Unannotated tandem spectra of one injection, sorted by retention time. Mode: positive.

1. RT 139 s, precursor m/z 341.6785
m/z,int
324.130,10
306.118,14
289.099,3
288.108,5
270.118,3
267.108,5
253.094,8
252.109,7
250.078,3
249.096,6
243.085,2
235.080,3
221.103,7
212.090,3
207.084,6
194.090,2
187.107,2
178.130,2
176.078,3
165.074,3
163.056,5
162.052,5
159.074,2
156.076,2
155.092,3
150.064,4
141.101,4
122.070,3
111.071,6
110.069,100
102.053,4
95.058,2
93.044,3
86.095,23

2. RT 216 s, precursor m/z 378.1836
m/z,int
366.179,3
365.171,8
301.154,5
300.154,3
296.149,5
267.174,3
256.111,4
252.106,9
234.096,11
224.113,6
207.063,3
206.101,3
199.080,4
195.087,5
181.048,8
179.094,3
178.060,4
171.062,8
170.058,74
167.091,6
160.093,14
159.090,100
147.115,4
144.078,12
143.070,4
142.062,15
132.079,51
131.066,6
130.063,30
122.069,6
121.063,4
117.055,4
115.052,9
111.072,5
110.069,64
95.085,3

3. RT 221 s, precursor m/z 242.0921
m/z,int
233.034,6
219.018,9
213.075,5
211.075,14
202.998,5
197.010,12
192.007,6
187.073,5
179.999,5
179.000,40
174.041,7
173.999,9
169.062,9
165.035,6
161.998,5
160.989,64
150.064,8
145.099,6
138.060,10
137.058,100
131.054,6
123.041,6
122.034,20
97.988,6
94.038,5

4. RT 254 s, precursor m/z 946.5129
m/z,int
616.389,3
615.390,8
597.378,8
572.403,3
571.396,9
553.387,4
458.369,7
457.367,18
441.363,5
440.359,35
439.356,100
423.358,10
422.349,28
421.345,84
409.347,9
403.335,9
381.314,12
313.251,3
245.186,5
233.189,4
219.173,9
215.178,7
207.172,7
205.158,6
203.177,8
201.162,6
189.162,7
177.162,5
177.037,6
163.058,14
159.027,12
149.132,6
145.047,6
141.016,26
135.115,5
109.099,5

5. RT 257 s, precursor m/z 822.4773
m/z,int
822.475,16
609.348,17
608.342,41
590.332,8
580.353,11
563.327,5
562.321,5
521.310,18
496.264,7
495.261,22
494.319,6
493.316,6
477.248,9
467.263,8
461.274,9
449.243,11
443.265,6
416.252,6
382.175,11
375.247,10
374.242,47
364.164,6
348.191,30
330.182,13
303.171,12
302.170,35
262.162,17
261.158,100
235.108,9
234.165,6
233.163,57
216.141,9
215.137,99
185.091,10
120.078,15
86.095,10

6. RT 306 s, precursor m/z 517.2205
m/z,int
517.225,15
515.325,7
514.350,4
498.235,5
455.316,5
429.256,5
345.202,34
306.211,6
305.209,5
199.019,8
188.070,5
142.937,100
123.039,4
121.098,6

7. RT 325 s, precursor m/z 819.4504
m/z,int
819.452,100
817.417,1
482.368,1
481.362,1
427.211,1
423.358,1
418.719,1
418.214,1
379.084,1
362.074,3
361.074,21
343.065,3
335.029,1
315.254,1
299.070,1
297.239,1
279.232,2
269.061,1
145.047,1

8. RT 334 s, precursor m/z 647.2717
m/z,int
647.271,44
515.228,2
444.183,5
443.181,19
442.173,4
441.166,13
413.172,4
411.156,3
331.126,4
329.150,7
328.137,3
327.133,11
326.125,2
317.113,2
301.147,4
301.117,11
300.141,22
299.138,100
297.121,2
287.136,2
286.130,8
285.123,4
283.107,4
273.121,3
271.143,2
271.107,3
255.112,9
229.097,2
205.096,5
190.084,5
115.037,3

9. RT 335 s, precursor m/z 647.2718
m/z,int
647.272,45
611.258,3
515.231,3
455.202,2
444.183,3
443.180,11
442.171,3
441.165,12
413.171,5
411.151,3
397.174,3
331.128,3
329.147,5
327.132,8
326.126,4
314.154,3
313.155,7
311.137,3
303.133,2
301.118,11
300.143,20
299.138,100
286.132,3
285.122,3
281.121,2
273.121,4
271.111,5
256.118,3
255.113,9
227.115,2
205.094,5
190.085,6
172.071,3
164.095,2
148.074,4
115.036,2

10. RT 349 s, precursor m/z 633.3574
m/z,int
633.355,100
631.375,4
472.345,5
459.306,5
456.319,8
437.333,7
433.224,5
415.215,9
411.251,6
305.116,9
274.109,5
241.198,4
199.018,7
174.133,5
157.099,7
149.132,5
144.100,9
143.085,5
137.059,5
131.087,6
122.024,6
121.098,4
119.081,7
107.083,6
85.026,9

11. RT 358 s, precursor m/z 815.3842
m/z,int
815.384,100
769.386,3
696.376,3
695.373,6
479.359,2
440.361,2
439.352,3
393.352,2
379.041,2
378.038,3
377.032,28
363.035,2
362.043,7
361.037,52
360.990,2
359.020,13
315.031,12
257.029,2
241.029,2
205.190,2
203.015,14
200.999,5
199.015,2
192.178,2
165.086,2

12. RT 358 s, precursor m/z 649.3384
m/z,int
649.337,12
476.348,2
475.335,4
315.251,6
298.246,5
297.240,29
280.232,14
279.230,100
262.221,5
261.219,25
243.208,8
223.171,3
209.153,2
203.174,2
201.162,3
187.146,2
175.146,3
173.129,4
155.104,3
149.131,3
137.131,7
135.114,5
133.100,3
123.115,3
121.099,3
111.078,2
109.099,5
81.068,3

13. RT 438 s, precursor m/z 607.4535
m/z,int
607.456,100
338.240,4
337.234,36
306.074,5
293.202,2
231.042,2
199.020,4
165.091,5
128.953,2

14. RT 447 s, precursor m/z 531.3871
m/z,int
531.386,100
529.339,6
473.312,13
364.153,6
64.974,5

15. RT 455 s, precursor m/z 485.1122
m/z,int
485.112,100
375.168,29
319.110,26
281.049,4
263.044,8
245.127,6
220.114,5
219.114,5
217.131,5
109.098,7

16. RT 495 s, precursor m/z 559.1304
m/z,int
559.519,3
559.419,10
559.131,100

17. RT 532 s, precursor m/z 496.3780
m/z,int
496.377,100
494.566,5
452.316,9
436.322,17
398.269,11
396.250,8
372.254,8
346.789,7
340.261,5
339.260,5
338.241,5
326.247,15
324.235,5
312.229,5
311.216,8
301.237,5
300.231,10
254.156,6
242.153,5
228.138,5
218.153,10
203.124,5
202.121,5
184.886,22
158.960,5
137.093,6
123.114,6

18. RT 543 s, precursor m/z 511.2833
m/z,int
509.282,4
311.290,7
284.267,5
283.261,40
274.274,6
257.263,11
256.263,43
242.842,5
184.888,11
142.936,100
88.073,4

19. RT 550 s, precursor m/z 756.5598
m/z,int
756.560,100
576.510,1

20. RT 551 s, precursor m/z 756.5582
m/z,int
756.564,100
753.418,2
184.070,3

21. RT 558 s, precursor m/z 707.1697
m/z,int
707.168,100
705.519,2
355.066,3
299.056,2
200.949,7
184.886,3
184.070,5
132.985,3

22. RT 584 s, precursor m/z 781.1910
m/z,int
781.189,100
779.549,3
357.067,4
346.794,3
320.858,3
226.949,8
216.922,7
206.891,3
200.950,3
158.964,4

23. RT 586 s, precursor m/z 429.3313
m/z,int
429.330,100
427.340,4
427.302,5
311.295,8
226.952,17
184.887,9
179.106,3
165.090,10
158.962,21
90.975,19

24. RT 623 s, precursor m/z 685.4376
m/z,int
685.437,100
683.562,7
683.461,12
683.421,10
683.130,12
682.799,27
682.538,5
682.464,53
682.127,26
352.895,5
226.950,45
218.923,15
216.922,32
200.950,14
181.083,5
158.961,21

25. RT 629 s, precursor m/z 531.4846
m/z,int
531.486,100
529.459,1
529.407,1
529.375,1
528.556,1
226.950,5
200.951,2
190.923,1
158.963,11
123.042,1
90.975,5

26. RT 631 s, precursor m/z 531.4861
m/z,int
531.486,100
529.403,2
529.366,2
226.950,7
200.950,5
158.961,13
90.975,11

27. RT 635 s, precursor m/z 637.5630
m/z,int
637.564,67
635.384,5
635.343,3
635.143,4
499.371,4
362.925,6
311.290,13
294.936,4
294.862,4
284.264,5
283.261,26
255.236,4
237.108,3
228.954,4
227.952,3
226.950,100
218.916,7
216.919,6
200.948,11
195.099,4
158.963,30
128.954,4
90.974,13

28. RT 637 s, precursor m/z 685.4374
m/z,int
685.434,100
683.550,8
683.449,5
352.891,4
342.867,4
284.908,4
226.949,17
218.917,10
216.921,18
193.080,3
158.961,8
80.946,4

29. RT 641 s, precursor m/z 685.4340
m/z,int
685.437,100
683.586,3
683.433,6
352.899,4
311.294,4
243.942,4
237.110,5
226.950,27
218.917,5
216.921,30
209.080,3
200.951,7
175.034,5
158.962,13
80.947,5

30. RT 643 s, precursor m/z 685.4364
m/z,int
685.436,100
683.623,3
683.436,4
553.444,4
352.904,3
226.949,25
218.917,13
216.921,27
200.951,3
158.964,10
90.976,5

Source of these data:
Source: Mus musculus
Mass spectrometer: maXis
Study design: Fecal metabolomics of mice in a study of how CRTAM modulation affects the balance between gut microbiota and the mucosal immune system, at baseline and during enteric Salmonella infection. Fecal samples were collected from individual mice at several days around infection, alongside extraction blanks.
This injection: method: C18 reverse phase, positive ESI, Bruker maXis Impact; material: feces; health: unhealthy (Salmonella infected); time: day 11; extract: 50% methanol; sex: male; treatment: Salmonella infection
Project: SEED - Mouse Fecal Samples
Accession: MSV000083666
